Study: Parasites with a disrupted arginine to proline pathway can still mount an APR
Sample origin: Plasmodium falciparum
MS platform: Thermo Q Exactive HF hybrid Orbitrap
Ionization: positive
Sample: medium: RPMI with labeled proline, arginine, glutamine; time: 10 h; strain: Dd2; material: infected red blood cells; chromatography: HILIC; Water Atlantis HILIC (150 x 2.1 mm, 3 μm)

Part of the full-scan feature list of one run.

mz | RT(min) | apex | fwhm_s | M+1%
141.000 | 6.56 | 5.4e5 | 2 | -
143.118 | 6.56 | 7.1e5 | 2 | -
336.253 | 6.56 | 5.1e5 | 5 | 21
124.087 | 6.57 | 3.3e6 | 2 | -
187.225 | 6.57 | 1.4e6 | 2 | -
100.076 | 6.58 | 3.7e6 | 3 | -
158.027 | 6.58 | 1.8e6 | 3 | -
156.138 | 6.58 | 5.7e5 | 6 | -
124.087 | 6.59 | 3.6e6 | 1 | 7
165.113 | 6.59 | 1.3e6 | 2 | -
130.159 | 6.59 | 1.1e6 | 4 | -
100.112 | 6.59 | 7.0e5 | 2 | -
171.149 | 6.59 | 4.7e5 | 3 | -
195.036 | 6.59 | 3.6e6 | 8 | 6
116.107 | 6.59 | 4.8e5 | 11 | -
144.982 | 6.60 | 1.9e6 | 2 | -
165.113 | 6.60 | 1.2e6 | 3 | -
158.027 | 6.61 | 1.7e6 | 2 | -
124.087 | 6.61 | 3.7e6 | 1 | -
187.225 | 6.61 | 1.5e6 | 2 | -
100.112 | 6.61 | 8.8e5 | 1 | 7
163.133 | 6.61 | 4.9e5 | 5 | -
336.289 | 6.62 | 6.4e5 | 11 | -
139.123 | 6.62 | 5.9e5 | 4 | -
187.225 | 6.62 | 1.2e6 | 1 | -
101.071 | 6.62 | 8.6e5 | 11 | -
156.138 | 6.62 | 3.9e5 | 3 | -
172.133 | 6.63 | 4.5e5 | 10 | -
100.076 | 6.63 | 3.5e6 | 4 | -
158.027 | 6.63 | 1.4e6 | 1 | -
144.982 | 6.63 | 1.2e6 | 1 | -
74.096 | 6.63 | 7.7e5 | 4 | -
118.065 | 6.64 | 6.6e5 | 7 | -
124.087 | 6.64 | 3.2e6 | 1 | -
141.000 | 6.64 | 6.4e5 | 3 | -
114.066 | 6.65 | 2.1e6 | 1 | -
195.036 | 6.65 | 1.7e6 | 2 | -
141.958 | 6.65 | 1.0e6 | 1 | -
130.159 | 6.65 | 7.7e5 | 1 | -
196.170 | 6.65 | 3.2e6 | 1 | -
187.225 | 6.65 | 1.2e6 | 3 | -
182.985 | 6.65 | 1.2e6 | 5 | -
792.588 | 6.65 | 1.0e6 | 6 | 55
165.113 | 6.65 | 8.8e5 | 1 | -
74.096 | 6.65 | 7.8e5 | 1 | 6
780.588 | 6.65 | 4.7e5 | 4 | 47
790.573 | 6.65 | 4.6e5 | 3 | 56
187.225 | 6.66 | 1.1e6 | 2 | -
199.188 | 6.66 | 5.2e5 | 5 | 9
141.000 | 6.67 | 4.7e5 | 1 | -
141.958 | 6.68 | 7.5e5 | 7 | -
794.604 | 6.68 | 2.8e6 | 4 | 49
86.950 | 6.69 | 1.1e6 | 1 | -
764.557 | 6.69 | 5.6e5 | 4 | 49
170.081 | 6.69 | 4.4e5 | 2 | -
796.619 | 6.69 | 2.3e6 | 3 | 48
772.620 | 6.69 | 1.6e6 | 6 | 50
796.584 | 6.69 | 1.2e6 | 3 | 49
195.036 | 6.69 | 8.2e5 | 5 | -
752.557 | 6.69 | 7.6e5 | 3 | 46
778.573 | 6.69 | 4.1e5 | 3 | 55
770.604 | 6.69 | 1.1e6 | 3 | 54
187.225 | 6.69 | 9.9e5 | 5 | -
144.982 | 6.69 | 5.9e5 | 5 | -
74.096 | 6.69 | 5.8e5 | 2 | -
141.000 | 6.70 | 4.9e5 | 3 | -
102.128 | 6.70 | 6.9e5 | 2 | -
86.950 | 6.71 | 1.9e6 | 3 | -
86.951 | 6.71 | 1.1e6 | 3 | -
87.062 | 6.71 | 9.2e5 | 3 | -
87.063 | 6.71 | 5.3e5 | 3 | -
195.640 | 6.71 | 5.1e5 | 3 | 13
158.027 | 6.71 | 1.6e6 | 4 | -
87.398 | 6.71 | 7.5e5 | 1 | -
118.065 | 6.71 | 6.2e5 | 3 | -
442.388 | 6.71 | 3.9e5 | 3 | 29
196.169 | 6.72 | 2.4e6 | 6 | -
101.071 | 6.72 | 6.0e5 | 4 | -
206.100 | 6.72 | 1.6e6 | 2 | -
746.595 | 6.72 | 7.0e5 | 3 | 21
87.174 | 6.74 | 1.0e6 | 4 | -
87.398 | 6.74 | 2.1e6 | 3 | -
87.399 | 6.74 | 1.2e6 | 3 | -
102.128 | 6.74 | 1.1e6 | 5 | 8
87.510 | 6.74 | 1.0e6 | 3 | -
87.622 | 6.74 | 9.5e5 | 3 | -
740.558 | 6.74 | 6.5e5 | 3 | 52
87.511 | 6.74 | 6.2e5 | 3 | -
196.648 | 6.74 | 5.4e5 | 3 | 23
87.286 | 6.74 | 4.7e5 | 3 | -
87.623 | 6.74 | 4.6e5 | 3 | -
87.734 | 6.74 | 4.5e5 | 3 | -
196.651 | 6.74 | 3.9e5 | 3 | 40
100.075 | 6.75 | 2.6e6 | 5 | -
87.175 | 6.75 | 8.6e5 | 3 | -
84.508 | 6.75 | 1.4e6 | 1 | -
774.599 | 6.76 | 2.8e6 | 4 | 49
730.573 | 6.76 | 2.2e6 | 3 | 49
728.558 | 6.76 | 8.4e5 | 3 | 33
772.583 | 6.77 | 2.8e6 | 4 | 49
716.558 | 6.77 | 9.1e5 | 4 | 49
774.634 | 6.77 | 9.0e5 | 4 | 40
770.566 | 6.77 | 4.1e5 | 6 | 52
84.284 | 6.77 | 2.9e6 | 1 | -
763.592 | 6.77 | 2.1e6 | 2 | -
84.619 | 6.77 | 1.7e6 | 2 | -
158.027 | 6.78 | 1.4e6 | 1 | -
216.085 | 6.78 | 1.1e6 | 14 | -
84.509 | 6.78 | 1.6e6 | 1 | -
84.619 | 6.79 | 1.7e6 | 4 | -
190.143 | 6.79 | 1.2e6 | 4 | -
84.620 | 6.79 | 1.1e6 | 3 | -
190.146 | 6.79 | 6.6e5 | 5 | -
190.395 | 6.79 | 4.7e5 | 4 | -
84.395 | 6.79 | 2.0e6 | 3 | -
189.894 | 6.79 | 4.5e5 | 4 | -
84.731 | 6.79 | 4.4e5 | 4 | -
158.027 | 6.80 | 1.7e6 | 4 | -
141.000 | 6.80 | 6.7e5 | 9 | -
198.185 | 6.81 | 3.1e6 | 2 | -
84.285 | 6.81 | 2.8e6 | 4 | -
184.073 | 6.81 | 2.3e6 | 8 | -
196.169 | 6.81 | 2.1e6 | 2 | -
189.640 | 6.81 | 1.2e6 | 4 | -
189.643 | 6.81 | 8.9e5 | 4 | -
189.891 | 6.81 | 6.1e5 | 4 | -
84.732 | 6.81 | 5.5e5 | 4 | -
759.602 | 6.81 | 4.0e5 | 4 | -
124.087 | 6.81 | 2.0e6 | 2 | -
714.543 | 6.81 | 4.1e5 | 3 | 36
704.558 | 6.81 | 3.8e5 | 3 | -
84.396 | 6.82 | 1.6e6 | 4 | -
414.357 | 6.82 | 3.4e6 | 3 | 28
746.569 | 6.82 | 2.7e6 | 4 | 49
748.583 | 6.82 | 2.3e6 | 3 | 44
84.508 | 6.82 | 1.4e6 | 2 | -
744.553 | 6.82 | 1.4e6 | 2 | 41
719.576 | 6.82 | 4.6e5 | 6 | -
81.393 | 6.82 | 4.5e5 | 3 | -
748.620 | 6.83 | 2.3e6 | 3 | 49
81.617 | 6.83 | 1.9e6 | 2 | -
730.537 | 6.83 | 1.6e6 | 3 | -
81.617 | 6.83 | 1.6e6 | 4 | -
718.573 | 6.83 | 1.0e6 | 6 | -
690.541 | 6.83 | 6.1e5 | 3 | -
81.729 | 6.83 | 5.8e5 | 3 | -
183.643 | 6.83 | 4.0e5 | 3 | 18
81.729 | 6.84 | 8.1e5 | 3 | -
731.540 | 6.84 | 7.1e5 | 3 | -
183.640 | 6.84 | 5.1e5 | 3 | 14
754.534 | 6.84 | 4.8e5 | 4 | 54
81.618 | 6.84 | 1.6e6 | 2 | -
720.589 | 6.86 | 2.8e6 | 4 | 45
720.552 | 6.86 | 1.5e6 | 3 | 48
196.169 | 6.86 | 2.9e6 | 5 | -
258.169 | 6.86 | 8.5e5 | 6 | 15
793.616 | 6.86 | 3.9e5 | 3 | -
124.087 | 6.86 | 2.8e6 | 3 | -
382.271 | 6.87 | 1.2e6 | 6 | 19
728.519 | 6.87 | 3.9e5 | 2 | 38
100.075 | 6.88 | 3.2e6 | 6 | -
166.086 | 6.88 | 1.6e6 | 1 | -
74.096 | 6.88 | 5.6e5 | 2 | -
118.065 | 6.89 | 6.4e5 | 9 | -
167.089 | 6.89 | 5.7e5 | 1 | -
322.237 | 6.89 | 4.0e5 | 9 | -
101.071 | 6.89 | 1.0e6 | 7 | -
128.131 | 6.90 | 8.6e5 | 1 | -
371.326 | 6.90 | 6.0e5 | 4 | 20
141.000 | 6.90 | 5.6e5 | 1 | -
143.118 | 6.90 | 4.1e5 | 2 | -
130.159 | 6.90 | 5.8e5 | 7 | -
124.087 | 6.91 | 3.1e6 | 3 | -
127.125 | 6.91 | 8.0e5 | 1 | -
74.096 | 6.92 | 5.7e5 | 2 | -
776.578 | 6.92 | 4.7e5 | 4 | 48
260.106 | 6.92 | 1.0e6 | 4 | 10
144.982 | 6.92 | 5.8e5 | 3 | -
167.089 | 6.93 | 2.7e6 | 4 | 5
221.092 | 6.93 | 6.1e5 | 4 | 15
74.096 | 6.94 | 6.0e5 | 2 | -
196.169 | 6.94 | 3.2e6 | 3 | -
250.180 | 6.94 | 3.2e6 | 2 | -
100.076 | 6.94 | 3.1e6 | 2 | -
127.125 | 6.94 | 1.6e6 | 2 | 10
386.326 | 6.94 | 5.5e5 | 3 | 28
210.050 | 6.94 | 4.9e5 | 4 | 9
187.225 | 6.94 | 9.1e5 | 3 | -
138.128 | 6.95 | 4.6e5 | 2 | -
100.075 | 6.96 | 3.0e6 | 2 | -
218.100 | 6.96 | 7.4e5 | 4 | 11
141.000 | 6.96 | 5.1e5 | 3 | -
196.170 | 6.97 | 3.1e6 | 3 | -
163.133 | 6.97 | 4.5e5 | 13 | -
167.089 | 6.97 | 9.0e5 | 2 | -
144.982 | 6.97 | 6.7e5 | 5 | -
158.027 | 6.98 | 1.5e6 | 6 | -
138.128 | 6.98 | 5.3e5 | 4 | 11
100.075 | 6.99 | 3.0e6 | 2 | -
101.071 | 7.00 | 1.2e6 | 6 | -
